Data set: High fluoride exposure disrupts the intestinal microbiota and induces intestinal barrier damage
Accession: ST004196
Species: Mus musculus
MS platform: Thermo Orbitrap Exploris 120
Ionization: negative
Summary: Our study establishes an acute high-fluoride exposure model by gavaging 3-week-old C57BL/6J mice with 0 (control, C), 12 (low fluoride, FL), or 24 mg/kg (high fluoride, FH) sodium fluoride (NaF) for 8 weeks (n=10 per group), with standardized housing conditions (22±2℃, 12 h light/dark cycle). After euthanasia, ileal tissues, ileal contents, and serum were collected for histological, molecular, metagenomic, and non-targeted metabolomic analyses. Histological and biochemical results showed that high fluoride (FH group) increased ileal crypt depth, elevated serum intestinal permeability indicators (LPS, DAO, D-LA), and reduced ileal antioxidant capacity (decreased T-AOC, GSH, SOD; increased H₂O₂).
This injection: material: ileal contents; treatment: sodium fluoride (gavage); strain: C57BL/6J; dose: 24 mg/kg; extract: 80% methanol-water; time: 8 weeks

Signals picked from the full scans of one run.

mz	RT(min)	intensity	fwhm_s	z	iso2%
394.2428	4.44	9.7e5	2	-	-
221.0849	4.44	7.9e5	7	-	-
687.3311	4.44	6.6e5	4	-	-
462.2854	4.45	2.7e6	3	1	-
525.2151	4.45	1.4e6	3	1	-
528.2987	4.45	1.2e6	4	-	-
547.2681	4.45	1.1e6	5	1	-
367.2248	4.45	1.1e6	2	-	-
509.2175	4.45	9.1e5	5	-	-
552.2990	4.45	7.7e5	6	-	-
963.6327	4.45	7.3e5	2	-	-
521.3953	4.45	1.1e6	2	-	-
950.5295	4.45	9.1e5	2	1	-
937.5689	4.45	6.5e5	1	-	-
242.1755	4.45	4.1e6	2	1	-
517.3160	4.45	3.3e6	3	1	-
966.6763	4.45	2.4e6	3	1	-
975.5486	4.45	1.7e6	3	1	-
439.1783	4.45	1.6e6	7	-	-
730.4191	4.45	1.3e6	2	1	-
503.3364	4.45	1.2e6	2	-	-
664.3408	4.45	5.8e5	3	-	-
507.2734	4.45	5.6e5	13	-	-
519.2950	4.45	5.4e5	5	-	-
423.1681	4.45	5.3e5	10	-	-
240.5902	4.46	3.7e6	13	-	-
661.3576	4.46	3.2e6	2	1	-
977.6176	4.46	1.4e6	2	1	-
433.1888	4.46	5.8e5	10	-	-
993.6119	4.46	5.8e5	2	1	-
473.2901	4.46	1.4e6	3	1	-
938.5654	4.46	1.3e6	3	1	-
659.3421	4.46	1.1e6	3	-	-
236.0717	4.46	9.0e5	1	-	-
533.2416	4.46	8.6e5	4	-	-
605.3083	4.46	7.9e5	2	-	-
402.1952	4.46	5.8e5	2	-	-
538.2834	4.47	3.9e6	4	1	-
568.3269	4.47	2.6e6	3	-	-
496.3260	4.47	2.5e6	2	1	-
